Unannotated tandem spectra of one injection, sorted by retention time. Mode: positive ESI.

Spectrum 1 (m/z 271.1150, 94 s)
91.051	0.08
123.045	0.09
141.057	0.08
169.051	0.10
211.084	0.09
212.069	0.08
212.106	0.09
252.976	0.08
258.165	0.09
271.117	1.00

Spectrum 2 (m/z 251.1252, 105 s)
99.042	0.04
159.042	0.03
191.091	0.04
195.126	0.05
211.019	0.04
212.058	0.04
229.057	0.04
238.061	0.05
248.979	0.04
251.127	1.00

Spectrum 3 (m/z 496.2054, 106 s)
133.048	0.06
137.058	0.09
153.055	0.17
154.058	0.10
170.057	0.22
185.080	1.00
186.084	0.12
291.022	0.05
317.125	0.12
347.133	0.08

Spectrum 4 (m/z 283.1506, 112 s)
89.059	0.16
128.985	0.11
136.025	0.09
147.022	0.09
159.116	0.09
208.103	0.11
229.094	0.09
237.174	0.10
264.020	0.11
283.154	1.00

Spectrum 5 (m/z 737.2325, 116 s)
185.081	0.42
195.067	0.18
351.102	0.19
403.087	0.11
406.117	0.15
498.147	1.00
498.654	0.68
499.150	0.28
501.159	0.17
517.132	0.25

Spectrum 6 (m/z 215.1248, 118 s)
98.054	0.07
126.007	0.05
139.038	0.07
155.062	0.05
167.072	0.06
172.107	0.06
188.088	0.05
188.130	0.05
198.144	0.13
215.125	1.00

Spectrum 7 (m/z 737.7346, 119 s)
185.078	0.12
259.065	0.09
268.077	0.07
401.054	0.05
498.149	1.00
499.159	0.15
499.655	0.05
501.158	0.14
517.112	0.07
535.138	0.07

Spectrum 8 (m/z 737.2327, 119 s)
153.052	0.06
185.080	0.22
219.017	0.05
259.064	0.11
268.070	0.07
498.149	1.00
498.651	0.38
499.152	0.14
501.155	0.07
517.119	0.22

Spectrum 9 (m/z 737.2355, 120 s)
153.055	0.09
185.080	0.26
262.167	0.06
351.104	0.11
459.121	0.05
498.151	1.00
499.155	0.12
499.661	0.06
501.156	0.17
517.119	0.18

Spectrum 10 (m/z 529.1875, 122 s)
141.048	0.03
175.118	0.03
178.053	0.03
234.080	0.04
251.130	0.05
317.081	0.13
329.095	0.03
397.140	0.03
527.141	0.05
529.190	1.00

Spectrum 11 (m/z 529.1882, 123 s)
195.100	0.06
196.098	0.03
205.049	0.08
212.075	0.03
233.100	0.03
235.081	0.03
251.121	0.06
317.087	0.11
527.209	0.04
529.188	1.00

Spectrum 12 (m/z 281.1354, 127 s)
124.047	0.04
132.103	0.04
139.073	0.08
142.025	0.05
156.071	0.04
203.070	0.05
211.061	0.04
246.073	0.04
264.080	0.05
281.135	1.00

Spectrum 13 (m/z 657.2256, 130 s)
108.042	0.02
131.085	0.03
156.010	0.37
157.013	0.04
207.136	0.05
225.157	0.03
271.032	1.00
272.033	0.12
273.024	0.09
566.254	0.03

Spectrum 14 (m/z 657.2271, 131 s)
146.107	0.02
156.011	0.32
158.006	0.02
175.114	0.02
269.133	0.03
271.031	1.00
272.036	0.12
273.027	0.08
369.202	0.02
385.223	0.03

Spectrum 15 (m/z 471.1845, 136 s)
181.046	0.17
206.115	0.11
235.086	0.12
259.082	0.13
283.151	0.13
379.184	0.14
468.233	0.15
469.145	0.14
469.201	0.24
471.185	1.00

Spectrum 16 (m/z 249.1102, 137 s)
161.103	0.10
169.085	0.08
171.047	0.07
181.066	0.08
185.037	0.09
193.063	0.08
199.077	0.08
213.057	0.08
243.794	0.12
249.110	1.00

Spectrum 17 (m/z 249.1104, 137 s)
105.064	0.11
148.084	0.13
167.064	0.10
180.074	0.10
216.043	0.12
217.040	0.13
228.066	0.19
232.056	0.22
233.124	0.15
249.111	1.00

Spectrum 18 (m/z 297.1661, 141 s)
127.076	0.11
135.078	0.19
181.087	0.14
187.077	0.16
191.106	0.13
245.114	0.20
250.084	0.16
263.121	0.13
279.154	0.10
297.166	1.00

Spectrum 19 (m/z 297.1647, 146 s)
116.031	0.07
131.050	0.13
133.064	0.07
171.083	0.05
199.076	0.14
211.070	0.08
237.088	0.09
279.138	0.33
280.140	0.06
297.167	1.00

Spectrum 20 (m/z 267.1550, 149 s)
123.080	0.06
165.067	0.06
179.107	0.06
210.117	0.05
221.152	0.09
236.097	0.05
249.146	0.09
250.118	0.06
250.148	0.08
267.156	1.00

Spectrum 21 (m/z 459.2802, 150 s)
89.059	0.70
133.085	1.00
134.088	0.07
177.110	0.45
178.119	0.06
221.141	0.29
265.164	0.11
371.230	0.10
415.261	0.11
459.282	0.75

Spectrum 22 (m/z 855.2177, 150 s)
156.011	0.36
157.013	0.05
167.068	0.04
181.049	0.24
211.101	0.03
285.019	1.00
286.022	0.15
287.014	0.33
343.099	0.06
593.186	0.08

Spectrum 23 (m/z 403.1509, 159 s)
113.070	1.00
114.074	0.08
151.076	0.08
167.069	0.13
192.077	0.06
208.169	0.09
225.108	0.07
281.048	0.07
333.205	0.08
401.186	0.12

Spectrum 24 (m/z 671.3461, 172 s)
181.051	0.04
237.095	0.02
262.118	0.03
305.133	0.03
307.157	0.02
313.083	0.02
420.130	0.03
613.340	0.10
614.344	0.05
671.347	1.00

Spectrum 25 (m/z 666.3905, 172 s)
89.061	0.15
103.041	0.23
133.089	0.15
181.047	0.25
307.157	0.37
309.158	0.16
367.202	0.30
371.100	0.16
383.199	0.19
666.389	1.00

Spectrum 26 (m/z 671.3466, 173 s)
103.035	0.06
151.038	0.05
181.051	0.17
209.086	0.05
393.201	0.06
481.219	0.05
485.244	0.05
613.339	0.15
614.336	0.11
671.348	1.00

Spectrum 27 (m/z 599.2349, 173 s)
167.070	0.38
181.048	1.00
205.085	0.44
227.060	0.44
245.069	0.53
263.081	0.26
265.110	0.63
343.100	0.37
415.164	0.93
597.265	0.22

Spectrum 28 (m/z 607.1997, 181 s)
147.102	0.13
181.052	0.13
335.182	0.16
351.217	0.11
365.191	0.10
409.148	0.22
515.147	0.13
605.226	0.11
605.373	0.12
607.201	1.00

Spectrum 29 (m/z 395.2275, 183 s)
89.061	0.88
133.086	0.90
144.077	0.84
155.098	0.88
164.079	0.52
166.092	0.88
177.108	0.50
210.118	0.88
393.187	1.00
393.230	0.67

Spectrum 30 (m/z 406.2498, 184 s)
80.054	0.19
89.060	0.95
102.068	0.25
124.080	0.27
133.085	1.00
146.093	0.18
155.098	0.51
177.112	0.53
199.127	0.23
406.251	0.37

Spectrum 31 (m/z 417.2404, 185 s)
89.059	0.66
133.086	1.00
134.088	0.12
144.075	0.49
166.090	0.70
167.068	0.22
177.113	0.48
188.103	0.16
199.125	0.17
210.117	0.12

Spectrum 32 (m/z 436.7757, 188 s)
89.059	1.00
133.085	0.53
155.099	0.27
166.091	0.39
177.112	0.36
188.109	0.26
199.127	0.30
221.139	0.31
428.767	0.25
435.232	0.75

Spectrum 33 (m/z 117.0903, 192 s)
75.042	0.13
87.044	0.17
89.056	0.27
107.072	0.04
115.074	0.04
117.091	1.00

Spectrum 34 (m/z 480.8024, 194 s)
89.058	1.00
133.085	0.90
144.077	0.37
177.110	0.56
188.100	0.45
210.118	0.38
221.138	0.35
243.153	0.24
479.247	0.64
480.801	0.20

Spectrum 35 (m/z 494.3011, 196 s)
80.053	0.11
89.059	0.66
102.067	0.28
124.079	0.19
133.084	1.00
155.100	0.38
177.111	0.57
221.138	0.12
243.153	0.19
491.271	0.09

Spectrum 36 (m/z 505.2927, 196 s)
89.060	0.93
133.085	1.00
144.075	0.26
166.093	0.31
177.110	0.60
188.102	0.39
210.114	0.21
221.137	0.28
243.151	0.16
265.163	0.18

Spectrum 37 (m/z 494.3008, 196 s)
89.058	0.64
102.068	0.12
124.082	0.15
131.068	0.10
133.086	1.00
155.098	0.58
177.112	0.59
199.125	0.32
221.139	0.29
265.163	0.08

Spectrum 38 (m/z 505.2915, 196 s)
89.059	0.64
133.085	1.00
144.077	0.27
166.091	0.37
177.111	0.52
188.102	0.27
210.115	0.18
221.138	0.40
243.151	0.15
505.287	0.18

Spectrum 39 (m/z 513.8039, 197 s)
89.061	0.76
133.085	1.00
144.075	0.52
166.089	0.84
177.115	0.45
209.155	0.91
210.116	0.88
254.146	0.54
505.298	0.54
505.789	0.52

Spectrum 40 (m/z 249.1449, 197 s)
83.053	0.06
147.077	0.08
161.136	0.06
166.088	0.05
167.074	0.07
177.066	0.05
184.054	0.05
194.109	0.07
220.089	0.06
249.145	1.00

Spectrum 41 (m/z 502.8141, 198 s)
89.058	0.68
103.038	0.29
124.082	0.22
133.083	1.00
166.094	0.25
177.112	0.41
210.114	0.23
243.150	0.20
280.143	0.21
501.262	0.21

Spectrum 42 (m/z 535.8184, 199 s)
89.058	0.73
133.086	0.80
166.089	0.64
177.111	0.67
188.103	1.00
527.296	0.56
527.813	0.51
533.334	0.41
534.264	0.47
535.816	0.44

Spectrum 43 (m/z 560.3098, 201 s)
89.060	0.07
133.085	0.09
232.126	0.06
254.143	0.05
549.314	0.10
549.821	0.04
557.299	0.09
557.826	0.08
558.330	0.11
560.309	1.00

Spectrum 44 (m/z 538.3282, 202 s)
89.059	1.00
124.080	0.28
133.083	0.84
137.062	0.24
155.101	0.25
177.111	0.67
199.124	0.33
221.133	0.32
243.149	0.30
535.287	0.38

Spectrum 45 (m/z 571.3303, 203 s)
89.059	0.32
133.086	0.20
166.088	0.24
177.110	0.14
184.072	1.00
188.105	0.11
210.116	0.11
221.142	0.15
568.302	0.12
569.330	0.10

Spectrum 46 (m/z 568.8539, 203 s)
89.058	0.23
133.085	0.31
144.080	0.08
184.073	1.00
188.103	0.09
199.124	0.07
221.141	0.18
243.152	0.09
247.129	0.12
567.301	0.34

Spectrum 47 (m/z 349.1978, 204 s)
107.093	0.03
153.090	0.04
174.127	0.03
196.129	0.03
315.201	0.04
333.204	0.03
347.145	0.04
347.188	0.04
347.208	0.04
349.198	1.00

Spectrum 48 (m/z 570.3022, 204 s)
89.057	0.17
103.035	0.10
125.000	0.10
133.083	0.18
177.111	0.12
184.073	1.00
567.268	0.09
567.310	0.18
568.280	0.11
570.302	0.55

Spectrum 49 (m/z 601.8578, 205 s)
89.060	0.45
133.084	0.90
177.111	0.32
254.141	0.36
590.859	0.32
593.335	0.52
593.840	0.27
594.344	0.33
599.873	0.25
601.857	1.00

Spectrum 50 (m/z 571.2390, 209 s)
137.094	0.40
161.095	0.87
165.090	0.71
184.073	1.00
185.082	0.39
189.091	0.26
207.101	0.65
225.112	0.53
387.169	0.30
568.316	0.58

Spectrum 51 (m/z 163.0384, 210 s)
106.071	0.05
131.001	0.05
133.025	0.16
135.043	0.15
163.038	1.00

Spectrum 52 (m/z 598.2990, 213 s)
86.094	0.03
124.999	0.06
181.050	0.03
184.072	1.00
185.076	0.05
595.265	0.03
595.348	0.10
596.288	0.04
596.371	0.04
598.297	0.79

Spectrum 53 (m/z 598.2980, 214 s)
124.999	0.10
166.062	0.05
184.073	1.00
185.077	0.07
186.081	0.04
299.111	0.04
595.298	0.03
595.349	0.11
596.350	0.05
598.297	0.67

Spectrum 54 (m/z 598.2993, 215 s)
167.070	0.08
169.084	0.05
184.073	0.82
206.076	0.05
595.305	0.08
595.360	0.32
596.232	0.07
596.342	0.08
596.372	0.08
598.298	1.00

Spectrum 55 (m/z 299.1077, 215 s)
126.093	0.03
127.076	0.02
154.119	0.02
211.053	0.03
237.125	0.02
263.167	0.02
271.080	0.02
280.185	0.02
297.160	0.03
299.109	1.00

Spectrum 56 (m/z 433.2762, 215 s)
153.130	0.02
192.076	0.02
213.111	0.02
249.079	0.02
280.116	0.02
291.152	0.02
415.187	0.02
431.207	0.02
431.253	0.05
433.277	1.00

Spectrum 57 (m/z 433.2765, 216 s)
99.045	0.02
115.075	0.02
191.072	0.04
203.085	0.02
205.086	0.02
207.064	0.02
275.170	0.03
307.158	0.02
431.241	0.09
433.277	1.00

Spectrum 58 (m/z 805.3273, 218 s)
161.100	0.29
165.090	0.52
205.086	0.25
207.102	1.00
225.114	0.57
369.153	0.36
384.151	0.25
385.139	0.23
401.160	0.58
402.160	0.28

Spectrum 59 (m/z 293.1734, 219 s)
123.081	0.09
127.107	0.09
145.099	0.09
209.115	0.25
217.158	0.08
229.159	0.11
247.168	0.47
248.171	0.12
275.139	0.10
293.171	1.00

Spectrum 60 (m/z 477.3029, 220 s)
125.088	0.05
127.075	0.05
193.124	0.04
251.165	0.10
304.107	0.04
332.288	0.03
433.284	0.04
475.237	0.07
475.256	0.08
477.303	1.00

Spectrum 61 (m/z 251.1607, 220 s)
85.066	0.09
121.098	0.10
140.008	0.09
140.142	0.10
175.092	0.12
211.025	0.09
232.110	0.10
233.114	0.11
233.151	0.10
251.159	1.00

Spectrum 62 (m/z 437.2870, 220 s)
131.076	0.06
166.077	0.06
246.142	0.07
250.173	0.06
335.182	0.07
420.275	0.06
430.671	0.06
435.239	0.48
435.270	0.59
437.283	1.00

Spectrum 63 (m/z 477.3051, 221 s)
99.045	0.11
163.110	0.14
249.148	0.10
251.124	0.10
251.163	0.95
363.178	0.11
381.125	0.09
443.211	0.13
475.257	0.28
477.299	1.00

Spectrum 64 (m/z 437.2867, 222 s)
199.128	0.04
308.676	0.03
319.175	0.03
377.230	0.04
416.209	0.03
417.224	0.03
435.163	0.03
435.233	0.23
435.274	0.23
437.288	1.00

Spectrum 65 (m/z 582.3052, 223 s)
83.049	0.07
184.074	1.00
349.201	0.09
382.143	0.08
465.283	0.10
558.011	0.10
579.340	0.29
580.281	0.13
580.358	0.08
582.304	0.52

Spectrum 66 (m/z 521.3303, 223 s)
211.110	0.05
227.111	0.06
252.200	0.05
262.130	0.06
279.158	0.05
369.165	0.05
518.286	0.06
519.247	0.16
519.291	0.20
521.332	1.00

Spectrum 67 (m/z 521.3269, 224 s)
161.133	0.05
165.087	0.06
221.091	0.05
251.128	0.06
267.161	0.06
303.153	0.05
518.336	0.05
519.223	0.11
519.289	0.23
521.327	1.00

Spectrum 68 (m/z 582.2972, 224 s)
133.102	0.14
155.101	0.15
184.074	1.00
249.160	0.14
281.137	0.16
561.332	0.20
579.349	0.79
580.281	0.21
580.346	0.29
582.299	0.79

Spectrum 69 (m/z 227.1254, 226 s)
84.043	0.08
139.120	0.09
160.056	0.08
184.151	0.10
189.081	0.09
205.066	0.10
208.120	0.09
215.093	0.09
216.083	0.11
227.125	1.00

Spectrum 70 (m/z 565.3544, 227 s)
165.099	0.07
184.072	0.09
355.117	0.12
356.126	0.09
363.177	0.06
563.284	0.16
563.308	0.15
563.356	0.20
563.787	0.06
565.354	1.00

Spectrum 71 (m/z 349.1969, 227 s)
95.087	0.08
155.104	0.12
175.074	0.10
190.091	0.18
191.106	0.09
233.112	0.12
291.155	0.12
331.165	0.10
347.189	0.13
349.200	1.00

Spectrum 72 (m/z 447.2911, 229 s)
137.096	0.03
149.094	0.03
163.116	0.04
225.112	0.03
335.184	0.05
393.262	0.05
411.263	0.04
445.194	0.03
445.232	0.06
447.290	1.00

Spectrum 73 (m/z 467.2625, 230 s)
149.088	0.07
251.125	0.34
255.107	0.06
277.160	0.07
293.132	0.07
306.172	0.09
309.169	0.09
464.268	0.08
465.256	0.34
467.266	1.00

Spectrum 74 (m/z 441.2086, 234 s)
117.092	0.20
137.104	0.03
143.105	0.04
175.130	0.08
233.181	0.04
425.309	0.25
426.316	0.07
439.217	0.04
439.273	0.04
441.211	1.00

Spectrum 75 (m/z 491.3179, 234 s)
209.116	0.05
277.140	0.04
303.174	0.04
472.225	0.04
477.261	0.04
489.194	0.05
489.236	0.08
489.275	0.08
489.320	0.04
491.319	1.00

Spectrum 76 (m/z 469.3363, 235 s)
117.090	0.58
132.964	0.13
155.007	0.15
175.134	0.26
251.183	0.14
293.146	0.33
309.165	0.13
353.186	0.13
449.265	0.13
467.260	1.00

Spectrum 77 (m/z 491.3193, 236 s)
125.094	0.03
165.098	0.04
192.079	0.03
223.112	0.03
333.163	0.03
431.204	0.03
488.280	0.04
489.240	0.09
489.311	0.05
491.320	1.00

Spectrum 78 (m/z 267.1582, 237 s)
135.045	0.09
141.030	0.06
160.070	0.07
174.132	0.07
185.136	0.08
203.109	0.07
204.133	0.11
249.144	0.13
250.189	0.08
267.156	1.00

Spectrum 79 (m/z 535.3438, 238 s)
277.140	0.03
305.147	0.03
477.281	0.03
499.297	0.03
515.299	0.03
517.316	0.03
532.948	0.03
533.279	0.16
533.305	0.22
535.345	1.00

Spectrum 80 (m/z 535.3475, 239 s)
239.143	0.03
251.161	0.03
310.163	0.03
477.281	0.04
515.282	0.03
517.317	0.03
520.327	0.03
532.265	0.05
533.305	0.28
535.340	1.00

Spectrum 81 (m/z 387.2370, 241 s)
97.102	0.11
125.095	0.29
139.112	0.17
153.091	0.10
171.100	0.18
198.108	0.10
225.109	0.11
305.151	0.17
369.230	0.11
387.242	1.00

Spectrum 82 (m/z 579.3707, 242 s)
219.149	0.04
278.219	0.04
402.223	0.04
463.269	0.04
527.382	0.05
561.331	0.03
576.330	0.05
577.254	0.08
577.343	0.30
579.366	1.00

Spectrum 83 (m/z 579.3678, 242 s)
125.097	0.06
233.153	0.05
277.150	0.06
463.264	0.07
464.262	0.06
576.312	0.10
576.352	0.06
577.268	0.13
577.335	0.43
579.369	1.00

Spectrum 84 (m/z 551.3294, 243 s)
143.104	0.08
167.065	0.09
184.077	0.09
212.115	0.07
227.163	0.07
249.156	0.08
253.142	0.11
335.178	0.17
484.707	0.07
549.302	1.00

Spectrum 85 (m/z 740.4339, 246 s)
184.072	0.98
185.071	0.08
273.166	0.08
351.177	0.09
433.247	0.08
576.291	0.08
722.425	0.08
737.401	0.08
738.473	0.08
740.434	1.00

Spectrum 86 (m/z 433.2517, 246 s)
125.093	0.20
171.101	0.18
227.128	0.40
245.136	0.65
373.204	0.09
397.219	0.12
415.234	0.39
416.235	0.09
431.240	0.14
433.255	1.00

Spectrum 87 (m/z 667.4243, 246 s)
184.072	0.08
249.142	0.10
395.211	0.11
450.260	0.09
473.243	0.08
664.341	0.09
664.372	0.08
665.349	0.18
665.412	0.13
667.420	1.00

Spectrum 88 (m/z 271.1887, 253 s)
109.104	0.14
125.094	0.06
158.106	0.09
166.055	0.09
194.112	0.09
235.200	0.07
236.210	0.08
241.108	0.08
247.995	0.06
271.188	1.00

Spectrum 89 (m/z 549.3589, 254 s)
267.093	0.02
335.187	0.03
363.196	0.02
449.249	0.03
509.309	0.02
529.297	0.02
547.257	0.03
547.310	0.05
547.353	0.09
549.361	1.00

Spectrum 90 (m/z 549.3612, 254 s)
184.073	0.03
233.115	0.02
433.216	0.02
435.238	0.02
531.288	0.02
533.337	0.02
547.242	0.05
547.286	0.08
547.342	0.07
549.359	1.00

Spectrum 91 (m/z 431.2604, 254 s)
99.041	0.03
133.062	0.03
245.149	0.04
349.211	0.03
371.245	0.03
388.291	0.05
415.233	0.05
415.296	0.03
429.214	0.04
431.262	1.00

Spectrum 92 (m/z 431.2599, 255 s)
123.120	0.02
125.098	0.04
192.091	0.02
277.228	0.02
383.266	0.02
396.291	0.02
415.225	0.04
429.192	0.04
429.265	0.03
431.263	1.00

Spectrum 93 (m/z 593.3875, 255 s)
99.043	0.04
245.137	0.05
306.173	0.04
307.190	0.05
575.322	0.05
577.299	0.04
590.337	0.04
591.312	0.12
591.355	0.13
593.386	1.00

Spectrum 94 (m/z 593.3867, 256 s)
306.167	0.04
307.187	0.03
350.172	0.03
483.561	0.03
536.317	0.02
561.338	0.03
590.342	0.06
590.388	0.07
591.320	0.13
593.384	1.00

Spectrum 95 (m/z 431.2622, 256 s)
109.067	0.04
123.075	0.04
125.097	0.04
147.118	0.05
227.131	0.06
376.265	0.06
395.246	0.07
429.227	0.09
429.266	0.05
431.262	1.00

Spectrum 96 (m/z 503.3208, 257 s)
145.101	0.08
163.109	0.08
195.105	0.05
245.142	0.07
317.177	0.05
330.162	0.06
483.366	0.05
501.230	0.11
501.326	0.07
503.317	1.00

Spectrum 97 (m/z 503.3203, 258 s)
137.096	0.04
233.200	0.04
467.289	0.04
469.306	0.03
500.302	0.05
501.212	0.04
501.236	0.04
501.285	0.06
501.325	0.08
503.320	1.00

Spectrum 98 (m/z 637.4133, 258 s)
123.041	0.04
143.109	0.05
231.114	0.03
287.111	0.04
349.201	0.04
367.259	0.03
421.292	0.03
635.284	0.08
635.381	0.20
637.417	1.00

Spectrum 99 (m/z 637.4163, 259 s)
212.098	0.05
239.098	0.05
325.185	0.04
349.173	0.04
387.262	0.05
403.211	0.05
549.364	0.05
635.304	0.09
635.369	0.22
637.412	1.00

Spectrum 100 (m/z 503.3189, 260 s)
89.060	0.06
109.102	0.07
147.114	0.05
177.113	0.05
227.129	0.07
299.159	0.05
351.179	0.06
447.304	0.07
501.284	0.19
503.320	1.00

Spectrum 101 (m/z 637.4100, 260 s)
189.132	0.05
197.085	0.06
231.133	0.07
289.168	0.05
333.207	0.06
621.314	0.09
634.352	0.13
635.306	0.25
635.375	0.46
637.410	1.00

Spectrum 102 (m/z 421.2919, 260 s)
137.093	0.10
235.059	0.08
278.126	0.09
285.024	0.10
326.663	0.12
403.287	0.20
418.239	0.09
419.237	0.44
419.277	0.48
421.292	1.00

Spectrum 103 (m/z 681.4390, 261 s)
351.213	0.10
352.231	0.05
364.215	0.07
365.182	0.07
661.362	0.06
678.369	0.07
678.427	0.09
679.316	0.10
679.398	0.05
681.438	1.00

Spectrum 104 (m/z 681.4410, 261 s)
89.060	0.06
184.077	0.10
229.128	0.08
293.174	0.10
319.204	0.06
369.189	0.09
678.346	0.07
679.257	0.08
679.391	0.14
681.439	1.00

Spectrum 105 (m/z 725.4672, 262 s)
177.111	0.05
184.075	0.07
433.214	0.07
489.671	0.06
695.418	0.06
722.427	0.10
723.286	0.07
723.361	0.14
723.449	0.12
725.467	1.00

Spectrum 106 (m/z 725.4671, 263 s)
156.018	0.10
161.061	0.11
167.070	0.12
184.071	0.16
503.202	0.11
708.408	0.10
722.417	0.20
723.438	0.15
723.471	0.16
725.462	1.00

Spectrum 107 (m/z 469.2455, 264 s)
125.089	0.34
161.092	0.38
195.104	0.38
435.274	0.34
435.308	0.34
449.257	0.32
466.288	0.40
467.222	0.49
467.257	1.00
467.291	0.66

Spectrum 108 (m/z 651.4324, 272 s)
125.097	0.07
227.129	0.04
333.204	0.04
367.189	0.05
637.356	0.04
648.371	0.05
648.416	0.06
649.308	0.06
649.364	0.15
651.428	1.00

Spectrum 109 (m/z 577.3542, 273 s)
125.061	0.09
139.074	0.09
267.159	0.10
335.179	0.10
409.232	0.09
449.243	0.09
487.326	0.10
505.338	0.22
575.323	0.41
577.353	1.00

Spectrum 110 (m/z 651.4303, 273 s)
151.110	0.02
233.114	0.02
247.136	0.03
334.168	0.02
377.202	0.03
648.295	0.02
648.352	0.06
649.294	0.04
649.352	0.13
651.428	1.00

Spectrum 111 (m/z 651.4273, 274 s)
184.071	0.05
227.129	0.04
287.152	0.04
287.196	0.07
298.984	0.04
469.213	0.05
648.392	0.04
649.352	0.14
649.418	0.09
651.430	1.00

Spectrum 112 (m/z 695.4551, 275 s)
150.095	0.05
209.119	0.04
267.194	0.05
298.191	0.05
309.139	0.05
675.405	0.05
692.393	0.09
693.336	0.05
693.381	0.13
695.458	1.00

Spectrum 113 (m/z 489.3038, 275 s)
109.100	0.04
201.122	0.07
245.141	0.05
265.147	0.05
427.135	0.04
471.328	0.04
486.322	0.05
487.260	0.05
487.300	0.10
489.305	1.00

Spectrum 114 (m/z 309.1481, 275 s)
131.046	0.18
133.064	0.19
137.058	0.40
161.058	0.18
162.066	0.32
201.090	0.15
207.078	0.25
235.072	0.32
267.103	0.20
309.145	1.00

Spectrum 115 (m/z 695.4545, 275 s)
109.060	0.06
184.073	0.09
274.276	0.06
359.224	0.07
369.202	0.06
669.236	0.06
677.654	0.06
679.319	0.06
693.379	0.16
695.454	1.00

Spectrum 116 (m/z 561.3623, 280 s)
99.044	0.05
125.099	0.03
183.104	0.04
227.129	0.05
272.066	0.03
275.128	0.03
279.161	0.03
558.311	0.05
559.318	0.15
561.360	1.00

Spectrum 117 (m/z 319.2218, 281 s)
113.087	0.05
119.044	0.06
175.144	0.06
215.054	0.05
222.090	0.06
257.091	0.06
271.204	0.09
302.223	0.06
317.205	0.08
319.223	1.00

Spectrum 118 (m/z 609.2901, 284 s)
125.102	0.14
127.077	0.15
165.090	0.17
309.167	0.18
490.203	0.15
606.367	0.23
607.275	0.23
607.306	0.28
607.345	0.53
609.297	1.00
